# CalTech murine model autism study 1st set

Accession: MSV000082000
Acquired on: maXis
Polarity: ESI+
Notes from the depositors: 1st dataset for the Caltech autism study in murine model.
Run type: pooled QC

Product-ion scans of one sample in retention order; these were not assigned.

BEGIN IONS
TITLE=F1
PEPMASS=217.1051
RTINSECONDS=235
217.104 100
133.929 13
151.942 12
193.997 9
133.912 8
173.977 7
160.959 7
209.984 7
132.981 6
98.972 5
153.941 5
191.002 5
176.942 4
END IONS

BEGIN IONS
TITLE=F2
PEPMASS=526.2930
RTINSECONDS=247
526.298 100
385.279 29
508.295 21
509.283 11
386.281 9
311.236 8
521.360 8
508.251 8
198.076 7
354.292 7
177.159 7
375.817 7
124.022 7
483.570 7
524.283 7
141.999 6
155.012 6
404.111 6
506.734 6
459.876 6
129.074 6
438.922 6
END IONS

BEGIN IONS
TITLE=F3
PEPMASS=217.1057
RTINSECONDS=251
217.103 100
174.111 13
173.960 12
134.999 10
129.065 9
133.929 9
135.928 9
176.955 9
144.920 7
151.940 6
175.001 6
159.138 5
195.912 5
END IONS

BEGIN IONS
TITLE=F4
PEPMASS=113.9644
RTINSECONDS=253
111.015 100
113.964 91
90.002 76
90.941 47
102.012 37
110.123 26
108.014 22
104.950 16
END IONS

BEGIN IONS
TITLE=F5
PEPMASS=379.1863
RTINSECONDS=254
379.188 100
141.970 10
87.094 9
256.029 8
219.130 7
241.954 7
260.131 7
357.352 7
153.937 6
277.032 6
332.785 6
139.999 5
319.776 4
357.798 4
277.934 3
END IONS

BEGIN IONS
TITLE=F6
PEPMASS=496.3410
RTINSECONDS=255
184.074 100
496.343 87
125.002 17
145.063 16
307.944 15
396.833 13
340.950 12
426.985 12
149.009 12
186.990 12
255.831 10
337.913 10
167.083 10
186.941 9
281.043 9
340.365 9
375.184 9
427.037 9
471.896 8
263.073 7
419.674 7
255.874 7
END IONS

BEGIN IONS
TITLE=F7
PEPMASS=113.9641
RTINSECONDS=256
113.964 100
108.998 14
109.010 13
101.991 12
95.062 12
99.008 12
90.002 11
81.995 11
90.949 7
END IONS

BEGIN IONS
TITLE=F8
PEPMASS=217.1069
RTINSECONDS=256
217.103 100
133.935 25
173.988 12
198.120 12
169.951 8
193.951 7
171.987 7
111.986 6
210.987 6
192.969 5
164.024 4
END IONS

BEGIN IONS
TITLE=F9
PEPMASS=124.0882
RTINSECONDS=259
124.088 100
115.966 25
80.050 23
113.962 20
END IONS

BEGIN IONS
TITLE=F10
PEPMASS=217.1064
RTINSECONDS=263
217.105 100
133.933 14
110.058 8
177.014 8
115.966 6
170.863 6
128.921 6
192.908 6
152.939 5
174.904 5
152.894 5
173.987 5
190.080 5
194.032 4
192.959 4
END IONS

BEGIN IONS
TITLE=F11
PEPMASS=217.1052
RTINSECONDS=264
217.106 100
171.119 16
132.961 15
133.935 14
192.976 11
195.859 11
156.890 9
212.006 9
193.001 8
174.950 7
135.924 6
175.960 5
END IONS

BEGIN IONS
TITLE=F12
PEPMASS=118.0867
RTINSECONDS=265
118.087 100
112.956 9
76.932 7
113.962 4
END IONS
